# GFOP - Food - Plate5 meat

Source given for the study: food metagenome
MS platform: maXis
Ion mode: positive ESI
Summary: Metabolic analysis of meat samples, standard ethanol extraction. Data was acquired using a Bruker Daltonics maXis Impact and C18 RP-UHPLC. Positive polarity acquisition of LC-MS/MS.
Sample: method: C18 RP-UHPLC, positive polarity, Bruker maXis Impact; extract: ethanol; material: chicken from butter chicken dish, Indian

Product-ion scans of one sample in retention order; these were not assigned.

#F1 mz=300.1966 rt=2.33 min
160.0759:0.01,
175.1195:0.02,
182.0836:0.03,
195.0912:1.00,
196.0940:0.08,
206.0837:0.07,
207.0901:0.12,
208.0975:0.04,
209.1027:0.02,
224.0934:0.03,
225.0979:0.06,
229.0961:0.01,
241.0973:0.03,
267.1121:0.04,
285.1231:0.44,
286.1277:0.02

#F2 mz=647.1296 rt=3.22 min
70.0661:0.09,
129.1039:0.14,
141.1020:0.40,
169.0975:0.70,
187.1073:1.00,
188.1096:0.10,
245.1162:0.08,
266.1487:0.23,
309.1925:0.10,
311.1703:0.08,
337.1862:0.61,
338.1952:0.10,
355.1954:0.18,
381.2148:0.09,
463.9595:0.08,
464.2922:0.08,
505.2727:0.23,
523.2894:0.08

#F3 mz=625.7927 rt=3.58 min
115.0387:0.06,
127.0391:0.07,
145.0495:0.14,
163.0598:0.07,
287.0546:1.00,
288.0585:0.19,
535.7600:0.37,
536.2606:0.20,
536.7641:0.08,
592.3838:0.40,
593.3867:0.15,
616.7864:0.80,
617.2885:0.52,
617.7897:0.19,
618.2885:0.06,
622.0280:0.33,
623.0309:0.48,
624.0333:0.10

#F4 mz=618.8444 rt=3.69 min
129.1013:0.11,
183.1492:0.07,
289.9400:0.07,
331.9526:0.07,
351.9590:0.08,
353.9532:0.06,
393.9693:0.15,
413.2360:0.11,
413.9767:0.17,
415.9714:0.12,
455.9899:0.14,
457.9843:0.05,
475.9913:0.16,
477.9880:0.42,
540.0038:1.00,
541.0073:0.06,
558.0143:0.29,
590.3682:0.06

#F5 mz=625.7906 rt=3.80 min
127.0388:0.04,
129.1013:0.07,
145.0489:0.06,
475.9912:0.04,
477.9857:0.06,
535.7576:0.10,
536.2618:0.08,
540.0015:0.09,
541.0099:0.07,
558.0120:0.04,
592.3826:0.14,
593.3889:0.06,
616.7820:0.23,
617.2852:0.19,
617.7861:0.08,
622.0266:0.56,
623.0285:1.00,
624.0316:0.18

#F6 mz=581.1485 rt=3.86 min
70.0669:0.05,
86.0967:0.05,
102.0524:0.03,
110.0711:0.04,
116.0709:0.03,
120.0812:0.04,
129.1014:0.13,
136.0749:0.06,
169.0960:0.04,
173.1272:0.03,
185.0899:0.04,
199.1087:0.05,
201.1217:0.04,
227.1041:0.04,
268.1953:0.04,
287.0529:1.00,
288.0575:0.17,
295.0897:0.03

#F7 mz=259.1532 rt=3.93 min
94.0412:0.02,
95.0591:0.03,
96.0693:0.08,
97.0748:0.03,
109.0753:0.20,
122.0350:0.13,
125.0723:0.03,
126.1018:0.10,
130.9997:0.02,
137.0593:1.00,
138.0609:0.10,
150.0996:0.02,
153.0638:0.08,
168.1140:0.04,
170.0909:0.20,
197.1395:0.04,
212.1032:0.08,
241.1283:0.10

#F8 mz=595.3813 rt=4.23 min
86.0968:0.06,
120.0793:0.06,
129.1008:0.10,
136.0739:0.07,
145.0474:0.06,
161.1307:0.13,
255.2080:0.35,
256.2127:0.05,
273.2197:0.10,
287.1983:0.05,
289.2151:0.33,
290.2177:0.10,
433.3296:0.06,
435.2733:0.23,
574.3754:0.07,
576.3860:1.00,
577.3888:0.42,
578.3809:0.09

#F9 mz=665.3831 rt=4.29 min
70.0669:0.06,
86.0980:0.12,
120.0814:0.08,
129.1005:0.14,
136.0741:0.06,
143.0838:0.05,
169.0957:0.05,
177.0543:0.07,
199.1052:0.05,
211.1488:0.07,
230.1391:0.05,
325.1071:0.05,
338.1021:0.05,
355.1695:0.10,
622.0278:1.00,
623.0244:0.16,
657.3129:0.05,
663.3635:0.05

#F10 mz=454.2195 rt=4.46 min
85.0298:0.03,
115.0371:0.04,
127.0382:0.03,
145.0486:0.10,
282.1089:0.05,
290.1530:0.06,
291.1584:0.04,
292.1306:0.12,
293.1406:0.14,
294.1483:0.06,
319.1429:0.03,
322.1751:0.05,
350.1725:0.11,
351.1747:0.03,
368.1839:0.53,
369.1888:0.13,
451.2265:0.03,
454.2219:1.00

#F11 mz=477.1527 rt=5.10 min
127.0383:0.05,
135.1181:0.05,
145.0277:0.19,
149.0606:0.09,
151.0370:0.23,
152.0392:0.05,
153.0557:0.06,
159.1146:0.05,
175.1478:0.05,
177.0538:1.00,
178.0543:0.10,
179.0676:0.09,
295.2249:0.06,
475.2592:0.04

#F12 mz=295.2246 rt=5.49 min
103.0525:0.10,
107.0502:0.06,
117.0695:0.06,
122.0340:0.04,
131.0493:0.33,
131.0846:0.04,
133.0616:0.04,
137.0589:1.00,
138.0634:0.04,
139.1121:0.03,
145.0644:0.20,
151.0769:0.04,
159.0819:0.05,
163.0738:0.20,
163.1101:0.03,
164.0758:0.04,
177.0891:0.09,
261.1824:0.04

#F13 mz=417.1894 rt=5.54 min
114.0651:0.26,
131.0459:0.17,
137.0582:1.00,
145.0632:0.10,
147.0445:0.16,
147.1152:0.10,
153.0539:0.56,
154.0595:0.07,
161.1305:0.34,
163.0729:0.27,
175.0707:0.10,
179.0711:0.76,
180.0713:0.12,
193.0857:0.12,
217.1270:0.11,
255.2145:0.13,
273.2243:0.33,
398.3396:0.18

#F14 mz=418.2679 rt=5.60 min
114.0658:1.00,
115.0683:0.04,
137.0581:0.29,
138.0579:0.04,
418.2695:0.24

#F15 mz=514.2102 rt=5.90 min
137.0596:0.77,
159.0425:0.10,
163.0762:0.19,
167.0691:1.00,
177.0881:0.09,
189.0520:0.28,
193.0856:0.72,
194.0892:0.18,
207.1032:0.09,
217.1192:0.09,
317.1328:0.11,
371.1854:0.12,
393.1645:0.92,
394.1678:0.20,
453.1854:1.00,
454.1876:0.31,
455.1843:0.08,
514.2119:0.90

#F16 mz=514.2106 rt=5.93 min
131.0496:0.10,
137.0593:0.54,
138.0624:0.11,
163.0728:0.16,
167.0685:0.73,
173.0930:0.12,
189.0544:0.26,
193.0844:0.52,
194.0865:0.11,
207.1055:0.11,
217.1215:0.14,
317.1346:0.15,
393.1645:1.00,
394.1682:0.13,
453.1863:0.80,
454.1861:0.18,
514.2134:0.49

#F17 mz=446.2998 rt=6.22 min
114.0657:1.00,
115.0648:0.05,
137.0604:0.18,
446.2997:0.22

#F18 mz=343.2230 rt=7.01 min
137.0607:0.03,
142.0759:0.04,
167.0856:0.03,
177.0731:0.03,
195.0784:0.09,
223.0754:0.13,
224.0784:0.03,
251.0720:0.05,
343.2232:1.00

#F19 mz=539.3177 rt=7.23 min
242.2823:0.25,
243.2858:0.06,
311.7029:0.02,
351.1826:0.05,
495.3430:0.13,
496.3429:0.06,
497.3452:0.03,
537.2659:0.02,
537.3341:0.27,
539.3182:1.00

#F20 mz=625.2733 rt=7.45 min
257.1487:0.01,
289.9447:0.01,
329.9559:0.01,
331.9528:0.01,
351.9597:0.01,
393.9701:0.02,
413.9744:0.02,
415.9727:0.02,
455.9855:0.02,
475.9905:0.03,
477.9877:0.04,
540.0031:0.13,
541.0065:0.02,
558.0150:0.05,
622.0270:1.00,
623.0309:0.24

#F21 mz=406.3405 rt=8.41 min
124.9986:0.12,
184.0725:1.00,
185.0785:0.04,
262.2514:0.45,
263.2592:0.10

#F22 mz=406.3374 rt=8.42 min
86.0979:0.03,
124.9993:0.11,
184.0727:1.00,
185.0768:0.07,
262.2530:0.33,
263.2571:0.04,
264.2670:0.03

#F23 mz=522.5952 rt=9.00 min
184.0735:0.04,
522.5960:1.00

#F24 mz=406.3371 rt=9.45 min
82.0656:0.02,
86.0797:0.02,
86.0974:0.03,
98.9845:0.02,
124.9985:0.11,
184.0726:1.00,
185.0748:0.05,
262.2510:0.31,
263.2541:0.07,
264.2651:0.03

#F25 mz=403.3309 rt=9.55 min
86.0958:0.06,
95.0851:0.04,
125.0001:0.13,
184.0726:1.00,
262.2511:0.42,
263.2569:0.08

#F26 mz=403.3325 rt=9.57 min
86.0971:0.05,
124.9997:0.19,
184.0735:1.00,
185.0767:0.04,
262.2513:0.25,
263.2670:0.03

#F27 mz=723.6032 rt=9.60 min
184.0735:0.31,
185.0724:0.01,
720.5839:0.03,
723.5988:1.00

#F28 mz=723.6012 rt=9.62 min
104.1071:0.04,
184.0726:0.98,
720.5261:0.04,
720.5910:0.04,
723.5990:1.00

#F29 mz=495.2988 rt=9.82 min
184.0753:0.27,
242.2853:0.24,
270.3139:0.25,
495.2980:1.00

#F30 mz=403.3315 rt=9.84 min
125.0000:0.11,
184.0727:1.00,
185.0763:0.05,
262.2530:0.23,
263.2535:0.09,
264.2680:0.05

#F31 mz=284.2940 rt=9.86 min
83.0856:0.04,
84.0818:0.07,
135.0456:0.04,
184.0746:0.05,
220.8636:0.04,
228.8913:0.08,
233.9009:0.04,
266.2828:0.12,
267.2870:0.05,
284.2950:1.00

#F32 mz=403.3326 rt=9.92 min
115.9639:0.04,
124.9986:0.11,
184.0726:1.00,
262.2509:0.29

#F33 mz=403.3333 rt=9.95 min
86.0969:0.08,
115.9629:0.04,
125.0003:0.14,
184.0731:1.00,
262.2544:0.30,
263.2539:0.05

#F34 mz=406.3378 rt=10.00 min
86.0963:0.06,
124.9995:0.12,
133.0991:0.02,
140.1441:0.02,
184.0732:1.00,
185.0759:0.06,
262.2511:0.35,
263.2567:0.07,
264.2648:0.06

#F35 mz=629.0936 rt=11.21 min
389.2495:0.06,
496.3249:0.06,
629.0939:1.00

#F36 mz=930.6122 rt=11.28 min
87.0444:0.05,
200.1212:0.06,
359.2036:0.03,
417.2483:0.05,
475.2867:0.05,
533.3336:0.04,
591.3792:0.04,
649.4147:0.10,
707.4615:0.04,
765.5054:0.03,
823.5225:0.03,
881.5883:0.03,
928.1564:0.03,
928.6444:0.05,
930.6141:1.00

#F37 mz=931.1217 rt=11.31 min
200.1211:0.04,
417.2469:0.07,
533.3276:0.06,
591.3702:0.05,
707.4479:0.05,
765.4951:0.04,
881.5605:0.04,
928.1293:0.04,
928.6400:0.04,
929.1364:0.06,
931.1161:1.00

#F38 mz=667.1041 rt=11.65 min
135.0013:0.05,
365.1009:0.06,
394.2520:0.05,
423.2595:0.06,
452.2901:0.06,
533.3278:0.06,
651.7688:0.07,
667.1049:1.00

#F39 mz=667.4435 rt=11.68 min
157.1044:0.04,
417.2477:0.04,
447.2910:0.04,
481.2990:0.06,
651.4369:0.05,
651.7739:0.04,
665.5032:0.04,
667.4434:1.00

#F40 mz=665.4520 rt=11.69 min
157.1249:0.95,
331.2072:0.78,
389.2510:0.98,
452.2886:0.99,
475.2817:1.00,
496.8344:0.78,
591.3712:0.88,
651.4222:0.83,
651.7703:0.82,
663.4565:0.80

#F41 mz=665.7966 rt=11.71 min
87.0443:0.66,
351.2266:0.63,
394.2434:0.76,
475.2841:0.61,
505.3349:0.89,
533.3303:0.73,
621.4203:1.00,
651.4384:0.77,
663.4695:0.98

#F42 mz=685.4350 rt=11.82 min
685.4348:1.00

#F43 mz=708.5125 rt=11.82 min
135.0006:0.06,
439.2088:0.06,
495.2150:0.07,
495.2633:0.70,
496.2623:0.18,
551.3270:0.80,
552.3274:0.43,
553.3305:0.08,
607.3894:1.00,
608.3925:0.36,
609.3983:0.09,
663.4544:0.86,
664.4538:0.48,
665.4560:0.14,
705.8047:0.06,
708.5026:0.07

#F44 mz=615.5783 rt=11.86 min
134.9991:0.03,
615.5799:1.00

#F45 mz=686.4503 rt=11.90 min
365.2240:0.04,
423.2668:0.04,
452.7876:0.03,
533.3294:0.04,
591.3716:0.03,
670.7784:0.05,
671.1172:0.08,
671.4517:0.05,
686.4503:1.00

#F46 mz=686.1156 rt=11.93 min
87.0450:0.04,
135.0047:0.05,
359.2089:0.04,
417.2463:0.04,
452.2892:0.05,
510.3245:0.05,
533.3234:0.06,
670.7847:0.05,
671.1291:0.08,
671.4591:0.10,
684.4355:0.04,
686.1160:1.00

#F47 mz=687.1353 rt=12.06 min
135.0049:0.07,
505.3296:0.08,
563.3697:0.05,
685.4356:0.37,
687.1332:1.00

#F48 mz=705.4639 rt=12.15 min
394.2421:0.08,
417.2453:0.08,
423.2608:0.07,
452.2936:0.05,
481.2985:0.05,
510.3167:0.07,
539.3488:0.08,
649.4238:0.06,
690.1282:0.08,
690.4568:0.09,
705.4623:1.00
